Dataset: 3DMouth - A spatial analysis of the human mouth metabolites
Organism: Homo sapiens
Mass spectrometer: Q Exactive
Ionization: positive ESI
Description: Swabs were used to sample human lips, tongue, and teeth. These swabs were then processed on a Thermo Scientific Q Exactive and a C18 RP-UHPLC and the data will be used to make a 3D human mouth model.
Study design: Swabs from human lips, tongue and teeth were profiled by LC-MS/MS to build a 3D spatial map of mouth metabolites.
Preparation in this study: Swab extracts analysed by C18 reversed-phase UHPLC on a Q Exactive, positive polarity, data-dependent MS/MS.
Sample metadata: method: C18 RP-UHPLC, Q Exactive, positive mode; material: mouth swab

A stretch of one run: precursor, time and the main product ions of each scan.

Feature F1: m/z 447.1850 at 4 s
<103.0402, 15.37>|<111.0444, 28.17>|<155.0702, 100.00>|<156.0755, 16.04>|<169.0520, 18.29>
<173.0807, 34.69>|<215.0946, 20.34>|<217.1103, 21.92>|<231.0894, 16.46>|<447.1864, 41.02>

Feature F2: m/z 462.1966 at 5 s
<83.0503, 5.94>|<99.0443, 22.16>|<111.0444, 21.55>|<113.0610, 5.95>|<155.0702, 100.00>
<156.0756, 14.14>|<173.0825, 9.83>|<215.0911, 22.84>|<431.1902, 45.92>|<432.2022, 12.98>

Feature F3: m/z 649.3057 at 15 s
<111.0457, 16.93>|<114.9227, 3.45>|<129.0557, 4.68>|<155.0702, 100.00>|<156.0748, 5.25>
<173.0834, 24.02>|<217.1106, 32.15>|<278.7838, 3.78>|<433.2142, 3.63>|<611.7100, 4.08>

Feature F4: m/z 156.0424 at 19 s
<95.0608, 1.25>|<96.9691, 0.94>|<100.0761, 2.24>|<110.0716, 19.03>|<111.0749, 1.35>
<112.0526, 1.25>|<115.0994, 1.06>|<125.0026, 2.32>|<130.0630, 11.58>|<156.0421, 100.00>

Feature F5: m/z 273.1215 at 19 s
<112.8960, 4.71>|<114.8933, 4.80>|<118.0865, 4.73>|<122.9247, 4.73>|<144.1019, 32.54>
<155.1179, 17.54>|<156.0421, 100.00>|<157.0457, 6.27>|<157.1335, 5.78>|<158.0424, 4.93>

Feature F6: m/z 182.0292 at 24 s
<113.9639, 30.35>|<116.9664, 15.03>|<130.9819, 18.32>|<131.9741, 13.37>|<136.0757, 9.27>
<144.9974, 14.10>|<156.9975, 8.20>|<159.0130, 100.00>|<159.9691, 6.93>|<160.0135, 10.66>

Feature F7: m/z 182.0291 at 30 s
<113.9640, 88.13>|<116.9664, 16.55>|<130.9819, 24.13>|<131.9742, 42.31>|<141.9586, 14.78>
<144.9975, 12.74>|<156.9974, 7.35>|<159.0131, 100.00>|<159.9689, 21.58>|<160.0134, 10.24>

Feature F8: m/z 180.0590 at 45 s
<111.9688, 9.02>|<116.9664, 5.34>|<129.9803, 2.72>|<130.9819, 21.47>|<139.9841, 3.10>
<158.9767, 17.27>|<165.0359, 4.95>|<174.9849, 10.53>|<176.9809, 4.95>|<180.0589, 100.00>

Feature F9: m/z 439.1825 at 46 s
<214.0613, 1.97>|<231.0638, 5.29>|<231.0852, 100.00>|<232.0884, 12.67>|<353.2534, 1.02>
<390.8161, 1.18>|<434.6612, 1.09>

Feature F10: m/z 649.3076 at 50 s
<111.0453, 9.94>|<113.0610, 4.83>|<155.0700, 100.00>|<156.0752, 9.56>|<169.0972, 4.94>
<173.0831, 32.47>|<217.1103, 30.37>|<389.1884, 4.69>|<438.2343, 4.36>|<525.0271, 4.65>

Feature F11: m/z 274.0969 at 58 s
<84.9609, 89.69>|<111.0452, 62.24>|<125.1086, 100.00>|<142.0709, 61.22>|<155.0718, 72.44>
<234.9536, 76.24>|<250.9442, 72.62>|<252.9199, 79.90>

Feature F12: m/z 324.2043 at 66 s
<88.0762, 100.00>|<111.0452, 7.10>|<155.0724, 22.55>|<156.0745, 4.72>|<173.0826, 19.15>
<192.0762, 29.20>|<217.1072, 37.82>|<218.1127, 6.77>|<279.1448, 72.22>|<280.1508, 12.30>

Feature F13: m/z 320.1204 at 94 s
<87.0454, 47.21>|<144.9414, 29.40>|<214.0615, 49.94>|<232.0719, 35.30>|<303.1469, 100.00>

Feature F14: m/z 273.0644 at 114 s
<119.0017, 24.89>|<123.1170, 13.16>|<126.0916, 12.24>|<163.0277, 100.00>|<181.0410, 26.56>
<188.0791, 21.07>|<214.0585, 27.05>|<231.0850, 20.06>|<257.0638, 25.54>|<273.0644, 90.48>

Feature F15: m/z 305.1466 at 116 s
<96.9827, 27.30>|<136.8770, 30.24>|<145.0751, 50.19>|<155.0714, 100.00>|<157.0851, 32.08>
<171.0679, 31.27>|<173.0820, 41.62>|<198.2365, 33.35>|<273.1339, 31.43>

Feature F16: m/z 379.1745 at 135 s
<188.0823, 2.64>|<207.0567, 0.54>|<214.0619, 2.51>|<233.0713, 0.69>|<362.1229, 5.51>
<379.1748, 100.00>

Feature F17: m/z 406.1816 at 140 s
<155.0723, 28.52>|<163.0301, 10.84>|<173.0808, 9.48>|<251.0798, 34.79>|<273.0652, 9.69>
<319.1161, 45.68>|<320.1202, 9.56>|<361.1232, 21.24>|<389.1808, 29.05>|<406.1842, 100.00>

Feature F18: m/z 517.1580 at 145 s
<163.0279, 1.33>|<185.0125, 1.30>|<203.0224, 1.56>|<229.0383, 2.52>|<273.0643, 2.90>
<301.0591, 100.00>|<302.0624, 14.44>|<303.0630, 2.23>|<319.0696, 31.81>|<320.0730, 4.97>

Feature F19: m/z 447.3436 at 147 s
<89.0609, 2.20>|<103.0767, 2.81>|<151.0881, 2.69>|<155.0719, 6.82>|<203.0245, 2.28>
<273.0667, 2.51>|<301.0269, 5.58>|<301.0591, 100.00>|<302.0680, 6.43>|<319.0695, 31.20>

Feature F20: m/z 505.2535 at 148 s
<123.0930, 2.19>|<145.0739, 3.49>|<239.0546, 2.68>|<239.0888, 100.00>|<240.0925, 13.35>
<289.1221, 1.31>|<289.1518, 23.49>|<290.1603, 5.58>|<291.0301, 15.94>|<309.0410, 40.53>

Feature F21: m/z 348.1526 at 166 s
<147.0498, 1.47>|<157.0835, 2.60>|<175.0450, 10.14>|<188.0794, 19.85>|<189.0833, 2.07>
<214.0582, 3.29>|<232.0691, 40.21>|<233.0725, 5.23>|<331.1267, 2.89>|<348.1530, 100.00>

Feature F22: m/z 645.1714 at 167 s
<119.0017, 6.43>|<145.0171, 8.47>|<163.0277, 60.45>|<181.0382, 15.98>|<191.0226, 96.19>
<192.0260, 5.86>|<209.0331, 15.30>|<365.0653, 100.00>|<366.0684, 18.25>|<383.0758, 17.27>

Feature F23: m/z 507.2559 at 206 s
<506.2534, 1.73>|<507.2566, 100.00>

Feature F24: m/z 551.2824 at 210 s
<550.2811, 3.40>|<551.2828, 100.00>

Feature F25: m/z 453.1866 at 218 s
<111.0443, 16.49>|<155.0701, 75.54>|<173.0808, 39.31>|<175.0501, 9.00>|<217.1068, 29.93>
<219.0762, 100.00>|<220.0795, 13.62>|<237.0867, 14.10>|<261.1329, 23.23>|<453.1863, 7.45>

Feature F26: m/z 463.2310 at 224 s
<123.0918, 5.91>|<149.0729, 2.09>|<155.0701, 0.72>|<167.0836, 0.65>|<173.0810, 0.66>
<219.0774, 0.68>|<268.0835, 2.77>|<271.1551, 0.85>|<273.1010, 0.84>|<463.2300, 100.00>

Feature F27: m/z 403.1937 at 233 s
<83.0497, 8.26>|<89.0602, 13.57>|<100.0522, 11.38>|<103.0757, 11.92>|<111.0443, 15.59>
<132.0567, 8.36>|<133.0860, 8.90>|<155.0702, 100.00>|<156.0735, 9.11>|<187.0963, 20.10>

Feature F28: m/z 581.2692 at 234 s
<111.0443, 25.81>|<155.0701, 100.00>|<173.0808, 24.28>|<193.0971, 19.85>|<217.1068, 16.30>
<231.1125, 20.96>|<259.1074, 77.92>|<260.1107, 14.33>|<303.1332, 14.63>|<581.2678, 19.41>

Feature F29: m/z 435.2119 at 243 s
<83.0497, 10.11>|<111.0443, 21.46>|<155.0701, 100.00>|<156.0734, 63.77>|<157.0751, 14.01>
<173.0807, 20.08>|<174.0841, 13.27>|<217.1068, 11.61>|<218.1102, 10.96>|<435.2119, 15.91>

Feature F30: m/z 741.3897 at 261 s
<89.0602, 26.34>|<111.0443, 19.20>|<133.0859, 12.16>|<137.0596, 7.81>|<155.0701, 100.00>
<156.0734, 8.74>|<173.0807, 36.91>|<217.1068, 27.03>|<261.1328, 13.67>|<389.1800, 10.16>

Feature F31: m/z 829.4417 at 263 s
<89.0602, 31.37>|<111.0443, 17.40>|<133.0859, 15.06>|<137.0596, 8.23>|<155.0701, 100.00>
<156.0734, 8.05>|<173.0807, 37.92>|<217.1068, 27.78>|<261.1329, 14.29>|<389.1801, 8.73>

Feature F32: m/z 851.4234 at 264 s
<89.0612, 0.68>|<111.0454, 0.51>|<155.0701, 1.70>|<173.0834, 0.58>|<851.4233, 100.00>

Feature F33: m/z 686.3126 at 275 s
<111.0443, 17.43>|<155.0702, 100.00>|<173.0809, 43.36>|<217.1069, 47.34>|<219.0763, 69.43>
<261.1330, 20.53>|<389.1802, 24.76>|<433.2066, 10.35>|<669.2860, 21.86>|<670.2906, 10.36>

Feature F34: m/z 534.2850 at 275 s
<89.0602, 27.15>|<103.0757, 31.32>|<111.0443, 33.54>|<133.0859, 17.66>|<149.0960, 46.41>
<155.0701, 93.36>|<173.0807, 40.28>|<217.1068, 35.13>|<517.2636, 100.00>|<518.2668, 35.13>

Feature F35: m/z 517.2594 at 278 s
<89.0602, 30.69>|<103.0757, 27.88>|<111.0443, 35.13>|<133.0859, 16.08>|<149.0960, 46.14>
<155.0701, 100.00>|<173.0807, 33.98>|<217.1068, 27.54>|<239.1273, 12.37>|<517.2664, 30.32>

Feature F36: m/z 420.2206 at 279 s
<111.0443, 58.50>|<155.0702, 100.00>|<156.0735, 66.41>|<157.0752, 45.80>|<173.0808, 75.88>
<174.0842, 54.83>|<175.0857, 47.24>|<217.1069, 35.01>|<218.1103, 32.69>|<219.1120, 42.26>

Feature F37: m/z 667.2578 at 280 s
<89.0602, 4.86>|<103.0757, 9.83>|<147.1014, 3.82>|<155.0702, 10.99>|<173.0808, 4.34>
<217.1068, 4.87>|<219.0762, 6.05>|<225.0426, 16.25>|<227.0255, 2.95>|<667.2581, 100.00>

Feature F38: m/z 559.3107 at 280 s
<83.0861, 6.06>|<123.0918, 14.04>|<149.0709, 18.21>|<167.0814, 100.00>|<168.0850, 9.44>
<315.1447, 4.54>|<359.1346, 39.06>|<360.1376, 9.12>|<441.2129, 7.50>|<442.2152, 2.48>

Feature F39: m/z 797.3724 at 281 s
<111.0443, 20.76>|<155.0702, 100.00>|<156.0735, 10.45>|<173.0808, 26.78>|<193.0972, 15.95>
<217.1070, 22.51>|<231.1127, 13.18>|<259.1076, 40.62>|<303.1336, 10.79>|<797.3694, 12.56>

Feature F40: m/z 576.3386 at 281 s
<83.0861, 6.22>|<103.0757, 5.54>|<123.0918, 13.90>|<149.0709, 15.08>|<167.0815, 100.00>
<168.0851, 9.09>|<359.1347, 45.61>|<360.1378, 11.27>|<441.2130, 16.87>|<442.2155, 5.57>

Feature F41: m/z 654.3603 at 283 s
<89.0602, 19.91>|<111.0443, 27.00>|<129.0547, 12.78>|<155.0702, 100.00>|<156.0735, 10.36>
<173.0808, 65.28>|<187.0964, 40.28>|<217.1069, 28.22>|<261.1331, 15.77>|<389.1798, 14.27>

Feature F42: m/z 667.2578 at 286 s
<111.0443, 2.17>|<155.0701, 11.47>|<173.0807, 5.27>|<217.1067, 4.78>|<219.0762, 5.84>
<261.1329, 2.40>|<389.1801, 2.64>|<493.2154, 1.92>|<519.1937, 1.96>|<667.2579, 100.00>

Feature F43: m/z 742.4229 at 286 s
<89.0602, 32.76>|<101.0600, 11.18>|<111.0443, 31.37>|<129.0547, 16.43>|<133.0859, 17.31>
<155.0702, 100.00>|<173.0808, 88.33>|<217.1069, 34.42>|<227.1276, 10.99>|<261.1330, 17.53>

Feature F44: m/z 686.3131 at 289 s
<111.0443, 17.14>|<155.0702, 100.00>|<173.0809, 42.24>|<217.1069, 48.95>|<219.0762, 74.61>
<261.1330, 21.74>|<281.1129, 13.20>|<389.1801, 27.69>|<433.2065, 12.68>|<669.2860, 19.65>

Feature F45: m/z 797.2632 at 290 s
<163.0276, 9.84>|<251.0799, 81.54>|<252.0832, 7.23>|<255.0530, 4.88>|<273.0641, 21.07>
<317.0902, 6.45>|<361.1166, 100.00>|<362.1200, 16.72>|<471.1535, 21.08>|<472.1569, 5.41>

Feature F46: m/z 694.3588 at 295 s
<83.0497, 6.00>|<111.0443, 15.41>|<155.0702, 100.00>|<156.0735, 9.89>|<173.0808, 25.66>
<217.1069, 30.79>|<261.1331, 5.17>|<433.2067, 4.19>|<649.3058, 28.64>|<694.3529, 5.31>

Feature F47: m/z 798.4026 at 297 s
<83.0496, 6.67>|<89.0601, 6.30>|<111.0442, 17.02>|<155.0701, 100.00>|<156.0734, 10.72>
<173.0807, 34.64>|<217.1068, 26.68>|<259.1073, 10.37>|<261.1330, 6.53>|<781.3835, 7.95>

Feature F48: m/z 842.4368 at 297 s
<83.0497, 6.48>|<89.0602, 9.81>|<111.0443, 16.42>|<155.0702, 100.00>|<156.0735, 8.70>
<173.0808, 36.55>|<217.1068, 28.69>|<261.1328, 8.07>|<433.2065, 6.74>|<825.4105, 7.04>

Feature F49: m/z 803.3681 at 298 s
<155.0703, 2.38>|<173.0811, 0.80>|<200.2370, 2.41>|<217.1102, 0.53>|<803.3660, 100.00>

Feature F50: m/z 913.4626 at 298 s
<83.0497, 7.35>|<89.0602, 14.45>|<111.0443, 18.33>|<133.0859, 6.48>|<137.0597, 6.27>
<155.0701, 100.00>|<156.0735, 8.54>|<173.0808, 33.89>|<217.1068, 27.66>|<261.1329, 8.83>

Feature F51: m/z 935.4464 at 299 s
<155.0701, 1.65>|<156.0760, 0.61>|<935.4451, 100.00>

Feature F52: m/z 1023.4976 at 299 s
<111.0444, 1.58>|<155.0701, 8.31>|<156.0735, 2.01>|<173.0831, 1.45>|<352.1221, 1.39>
<374.1288, 3.30>|<375.1367, 1.24>|<376.1322, 3.63>|<377.0959, 1.10>|<1023.4971, 100.00>

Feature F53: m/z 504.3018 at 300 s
<103.0757, 100.00>|<104.0802, 5.73>|<147.0473, 6.82>|<147.1015, 26.10>|<149.0709, 4.09>
<155.0702, 11.96>|<181.0710, 6.48>|<191.0733, 5.03>|<207.0866, 13.06>|<251.1125, 8.74>

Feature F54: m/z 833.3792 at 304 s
<83.0497, 10.17>|<111.0443, 47.00>|<129.0547, 15.80>|<155.0701, 100.00>|<156.0735, 8.98>
<173.0807, 43.09>|<217.1068, 34.81>|<229.1067, 12.66>|<433.2064, 9.34>|<833.3775, 21.19>

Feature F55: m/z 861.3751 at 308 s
<111.0443, 23.33>|<149.0708, 35.33>|<155.0701, 100.00>|<173.0808, 26.12>|<193.0970, 29.27>
<217.1068, 31.98>|<219.0762, 42.24>|<259.1074, 29.35>|<365.1702, 23.91>|<433.2065, 10.96>

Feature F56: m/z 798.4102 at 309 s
<111.0443, 15.06>|<155.0702, 100.00>|<156.0757, 8.56>|<173.0808, 29.59>|<217.1068, 28.05>
<261.1329, 12.20>|<389.1805, 6.47>|<433.2061, 13.92>|<649.3060, 7.35>|<693.3309, 12.98>

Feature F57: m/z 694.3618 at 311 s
<83.0497, 5.95>|<111.0443, 17.14>|<129.0545, 4.72>|<155.0702, 100.00>|<156.0735, 12.21>
<173.0808, 27.71>|<217.1068, 26.17>|<261.1332, 5.49>|<649.3060, 26.98>|<694.3565, 6.61>

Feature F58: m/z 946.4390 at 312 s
<111.0443, 18.53>|<155.0701, 100.00>|<156.0734, 8.44>|<173.0807, 30.81>|<217.1068, 38.77>
<219.0762, 45.75>|<261.1329, 9.09>|<281.1126, 7.01>|<433.2064, 17.90>|<649.3052, 7.50>

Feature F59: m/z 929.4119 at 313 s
<83.0497, 6.23>|<111.0443, 19.63>|<155.0701, 100.00>|<156.0735, 7.65>|<173.0808, 30.08>
<217.1069, 34.45>|<219.0762, 41.82>|<261.1329, 8.15>|<389.1799, 5.70>|<433.2064, 15.04>

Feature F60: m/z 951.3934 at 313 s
<155.0701, 2.41>|<156.0747, 0.87>|<173.0821, 0.56>|<217.1089, 0.52>|<219.0787, 0.55>
<759.3530, 0.52>|<907.4017, 2.27>|<908.4221, 1.63>|<951.3931, 100.00>

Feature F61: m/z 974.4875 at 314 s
<83.0497, 7.09>|<89.0611, 9.69>|<111.0443, 15.78>|<155.0702, 100.00>|<156.0734, 8.83>
<173.0808, 31.42>|<217.1068, 31.05>|<219.0763, 19.41>|<261.1329, 8.49>|<433.2062, 12.13>

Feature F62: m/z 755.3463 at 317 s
<89.0611, 1.94>|<103.0759, 2.03>|<111.0443, 2.93>|<155.0702, 16.88>|<156.0757, 1.63>
<173.0833, 6.65>|<217.1067, 7.03>|<261.1333, 1.93>|<433.2058, 3.41>|<755.3450, 100.00>

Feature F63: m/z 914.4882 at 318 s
<89.0602, 15.99>|<111.0443, 23.86>|<129.0547, 12.06>|<155.0702, 100.00>|<156.0735, 8.22>
<173.0808, 55.42>|<187.0965, 10.99>|<217.1069, 32.30>|<261.1328, 9.28>|<433.2056, 9.56>

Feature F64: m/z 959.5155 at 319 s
<111.0443, 27.49>|<123.0806, 35.74>|<129.0547, 12.61>|<149.0709, 21.62>|<155.0702, 100.00>
<173.0807, 66.46>|<217.1068, 34.72>|<271.1437, 17.70>|<327.2063, 14.82>|<633.3111, 33.47>

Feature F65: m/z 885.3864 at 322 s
<83.0497, 6.87>|<111.0443, 18.01>|<155.0701, 100.00>|<156.0734, 8.00>|<173.0808, 34.38>
<217.1069, 34.74>|<219.0762, 46.36>|<261.1329, 9.23>|<389.1801, 10.61>|<433.2065, 10.19>

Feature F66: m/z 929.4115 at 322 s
<111.0443, 19.35>|<155.0701, 100.00>|<156.0734, 8.96>|<173.0807, 28.81>|<217.1068, 36.87>
<219.0761, 44.43>|<261.1328, 8.09>|<281.1127, 6.46>|<433.2064, 16.85>|<649.3058, 6.65>

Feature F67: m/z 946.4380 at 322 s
<111.0442, 18.99>|<155.0701, 100.00>|<156.0734, 7.98>|<173.0807, 30.57>|<217.1068, 42.65>
<219.0761, 49.17>|<261.1329, 10.75>|<281.1127, 10.57>|<433.2063, 23.22>|<649.3056, 10.68>

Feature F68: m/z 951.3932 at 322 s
<155.0701, 1.20>|<219.0796, 0.53>|<473.2071, 0.55>|<475.2150, 0.52>|<486.1923, 0.61>
<777.3495, 0.88>|<907.4036, 1.97>|<908.4067, 0.95>|<951.3934, 100.00>

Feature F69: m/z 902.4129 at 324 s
<111.0442, 16.59>|<155.0701, 100.00>|<156.0734, 9.63>|<173.0807, 36.72>|<217.1068, 37.92>
<219.0761, 49.76>|<261.1329, 11.73>|<281.1127, 7.31>|<389.1802, 13.22>|<433.2064, 14.17>

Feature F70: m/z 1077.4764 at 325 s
<111.0443, 21.80>|<149.0708, 28.78>|<155.0701, 100.00>|<173.0807, 28.20>|<193.0971, 24.91>
<217.1068, 31.49>|<219.0762, 36.06>|<259.1074, 31.42>|<365.1701, 15.48>|<433.2058, 10.52>

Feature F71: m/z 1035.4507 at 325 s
<111.0457, 17.02>|<149.0730, 21.95>|<155.0723, 100.00>|<156.0757, 15.50>|<173.0812, 24.52>
<193.1001, 22.58>|<217.1073, 28.69>|<219.0764, 29.32>|<220.0831, 18.01>|<1035.4480, 93.21>

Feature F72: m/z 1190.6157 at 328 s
<83.0496, 7.96>|<89.0601, 11.09>|<111.0442, 18.36>|<137.0596, 6.72>|<155.0701, 100.00>
<156.0734, 7.58>|<173.0807, 31.40>|<199.0962, 5.47>|<217.1067, 22.41>|<261.1329, 6.74>

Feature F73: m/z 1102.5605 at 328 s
<83.0496, 6.44>|<89.0601, 8.45>|<111.0442, 16.42>|<137.0596, 5.41>|<155.0700, 100.00>
<156.0733, 7.82>|<173.0806, 31.30>|<217.1067, 24.27>|<261.1327, 6.72>|<389.1799, 5.45>

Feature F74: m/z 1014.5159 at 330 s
<83.0497, 6.77>|<89.0602, 5.47>|<111.0442, 16.75>|<155.0701, 100.00>|<156.0735, 9.05>
<173.0807, 32.79>|<217.1068, 25.22>|<261.1328, 5.85>|<389.1804, 6.21>|<433.2064, 6.09>

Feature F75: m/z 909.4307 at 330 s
<83.0497, 6.59>|<111.0443, 16.33>|<127.0754, 4.47>|<155.0701, 100.00>|<156.0734, 8.45>
<173.0807, 24.30>|<217.1068, 20.80>|<261.1328, 5.03>|<389.1801, 4.60>|<433.2065, 4.77>

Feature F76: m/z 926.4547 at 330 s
<83.0496, 5.95>|<111.0442, 16.02>|<155.0701, 100.00>|<156.0734, 9.63>|<173.0807, 23.46>
<217.1068, 22.05>|<261.1328, 4.98>|<433.2062, 5.46>|<909.4313, 8.01>|<910.4343, 5.03>

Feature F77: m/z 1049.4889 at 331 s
<83.0497, 9.61>|<111.0443, 39.40>|<129.0547, 13.76>|<155.0701, 100.00>|<156.0735, 8.42>
<173.0807, 37.65>|<217.1068, 31.42>|<229.1068, 10.33>|<389.1800, 6.73>|<433.2067, 8.56>

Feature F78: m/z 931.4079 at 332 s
<83.0503, 0.99>|<111.0443, 2.20>|<155.0702, 11.00>|<156.0760, 2.44>|<173.0809, 3.60>
<217.1069, 3.71>|<218.1130, 1.09>|<219.0765, 2.35>|<452.1888, 1.17>|<931.4136, 100.00>

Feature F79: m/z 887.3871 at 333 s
<155.0726, 0.66>|<887.3873, 100.00>

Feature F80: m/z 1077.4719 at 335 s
<111.0443, 21.25>|<149.0709, 28.27>|<155.0701, 100.00>|<173.0808, 24.24>|<193.0971, 22.89>
<217.1069, 27.51>|<219.0763, 32.50>|<259.1075, 27.76>|<365.1704, 19.30>|<433.2061, 8.68>

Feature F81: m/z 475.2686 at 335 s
<106.0655, 3.73>|<108.0685, 5.67>|<111.0443, 1.72>|<123.0825, 19.29>|<123.0918, 100.00>
<124.0953, 8.07>|<149.0710, 14.73>|<155.0702, 7.56>|<173.0810, 2.14>|<271.1437, 7.26>

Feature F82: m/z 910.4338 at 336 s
<83.0497, 7.59>|<111.0443, 17.21>|<129.0550, 4.81>|<155.0702, 100.00>|<156.0758, 11.30>
<173.0808, 24.94>|<217.1070, 20.80>|<389.1819, 4.85>|<433.2067, 9.80>|<865.4031, 6.49>

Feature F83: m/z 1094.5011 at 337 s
<111.0443, 22.84>|<149.0708, 30.62>|<155.0701, 100.00>|<173.0808, 29.00>|<193.0970, 25.39>
<217.1069, 37.33>|<219.0762, 38.60>|<259.1075, 39.23>|<365.1707, 20.63>|<433.2060, 11.76>

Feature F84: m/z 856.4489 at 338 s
<111.0444, 13.85>|<129.0911, 60.69>|<155.0702, 100.00>|<156.0759, 8.78>|<173.0808, 24.38>
<217.1069, 42.58>|<261.1332, 8.53>|<345.1902, 11.87>|<433.2064, 33.76>|<649.3065, 12.27>

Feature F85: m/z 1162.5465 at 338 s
<83.0497, 5.52>|<111.0443, 17.02>|<155.0702, 100.00>|<156.0735, 7.69>|<173.0808, 27.61>
<217.1069, 31.30>|<219.0762, 36.33>|<261.1331, 6.68>|<433.2066, 11.68>|<649.3051, 5.34>

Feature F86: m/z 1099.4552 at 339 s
<111.0443, 13.94>|<129.0556, 5.92>|<155.0702, 100.00>|<173.0810, 24.07>|<217.1066, 32.69>
<219.0766, 38.16>|<261.1354, 5.94>|<389.1865, 6.55>|<433.2143, 9.26>|<1099.4557, 98.29>

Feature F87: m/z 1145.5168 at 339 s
<83.0496, 6.87>|<111.0443, 17.27>|<155.0702, 100.00>|<156.0735, 7.09>|<173.0807, 26.49>
<217.1068, 29.25>|<219.0762, 32.50>|<261.1330, 5.87>|<389.1804, 5.29>|<433.2064, 11.55>

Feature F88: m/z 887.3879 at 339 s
<155.0721, 1.12>|<887.3873, 100.00>

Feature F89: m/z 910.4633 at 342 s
<83.0505, 4.48>|<111.0442, 14.18>|<155.0702, 100.00>|<156.0735, 7.62>|<173.0807, 24.66>
<217.1069, 22.83>|<389.1808, 5.70>|<433.2067, 8.12>|<865.4048, 17.61>|<866.4266, 4.42>

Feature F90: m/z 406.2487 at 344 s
<111.0443, 7.14>|<129.0910, 48.61>|<155.0702, 100.00>|<156.0735, 10.06>|<173.0808, 10.55>
<217.1068, 13.31>|<345.1904, 42.77>|<346.1938, 10.53>|<389.1801, 27.15>|<390.1839, 6.84>

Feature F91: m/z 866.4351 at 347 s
<83.0497, 7.04>|<111.0443, 22.57>|<129.0547, 7.55>|<155.0701, 100.00>|<156.0734, 9.90>
<173.0807, 40.58>|<217.1068, 28.56>|<389.1801, 9.20>|<849.4104, 12.18>|<850.4137, 6.84>

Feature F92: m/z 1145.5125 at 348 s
<83.0496, 6.67>|<111.0443, 18.03>|<155.0701, 100.00>|<156.0734, 7.84>|<173.0808, 25.71>
<217.1068, 30.52>|<219.0762, 38.79>|<261.1329, 6.60>|<389.1800, 5.20>|<433.2064, 12.04>

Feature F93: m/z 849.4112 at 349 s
<83.0496, 8.01>|<101.0600, 5.09>|<111.0443, 27.76>|<127.0754, 4.86>|<129.0546, 7.60>
<155.0701, 100.00>|<156.0734, 8.42>|<173.0807, 42.24>|<217.1068, 25.46>|<389.1801, 8.85>

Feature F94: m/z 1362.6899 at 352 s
<83.0497, 7.12>|<89.0602, 8.30>|<111.0443, 17.21>|<137.0597, 5.80>|<155.0702, 100.00>
<156.0735, 6.25>|<173.0808, 28.83>|<199.0964, 5.15>|<217.1069, 22.25>|<261.1330, 6.95>

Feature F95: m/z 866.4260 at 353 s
<83.0497, 6.84>|<111.0443, 17.77>|<129.0547, 6.38>|<155.0702, 100.00>|<156.0735, 12.15>
<173.0808, 29.96>|<217.1069, 26.27>|<389.1805, 6.79>|<433.2065, 5.94>|<849.4105, 6.34>

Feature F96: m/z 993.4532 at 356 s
<83.0497, 7.82>|<111.0443, 16.85>|<127.0755, 4.29>|<129.0547, 5.20>|<155.0702, 100.00>
<156.0735, 8.51>|<173.0808, 40.60>|<217.1069, 27.32>|<389.1805, 11.46>|<433.2068, 4.49>

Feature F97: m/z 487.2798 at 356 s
<123.0806, 100.00>|<124.0840, 9.30>|<155.0701, 7.53>|<175.0501, 12.01>|<193.0607, 47.12>
<297.1229, 8.11>|<315.1336, 28.00>|<316.1361, 5.99>|<411.2275, 29.17>|<412.2307, 9.86>

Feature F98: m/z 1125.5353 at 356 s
<83.0497, 7.70>|<111.0443, 15.98>|<127.0755, 4.53>|<129.0547, 4.43>|<155.0702, 100.00>
<156.0735, 8.26>|<173.0808, 23.13>|<217.1069, 20.17>|<261.1330, 3.96>|<433.2067, 4.50>

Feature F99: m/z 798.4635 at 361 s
<89.0602, 41.50>|<103.0757, 100.00>|<133.0859, 30.69>|<147.1015, 36.52>|<155.0702, 14.61>
<177.1120, 9.95>|<219.0762, 16.75>|<397.2119, 71.48>|<398.2152, 20.14>|<429.2691, 16.87>

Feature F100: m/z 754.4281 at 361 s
<89.0602, 16.54>|<103.0757, 100.00>|<111.0443, 6.70>|<133.0876, 10.68>|<147.0490, 10.60>
<147.1014, 27.71>|<155.0701, 31.86>|<173.0807, 10.17>|<217.1069, 8.67>|<397.2118, 14.26>
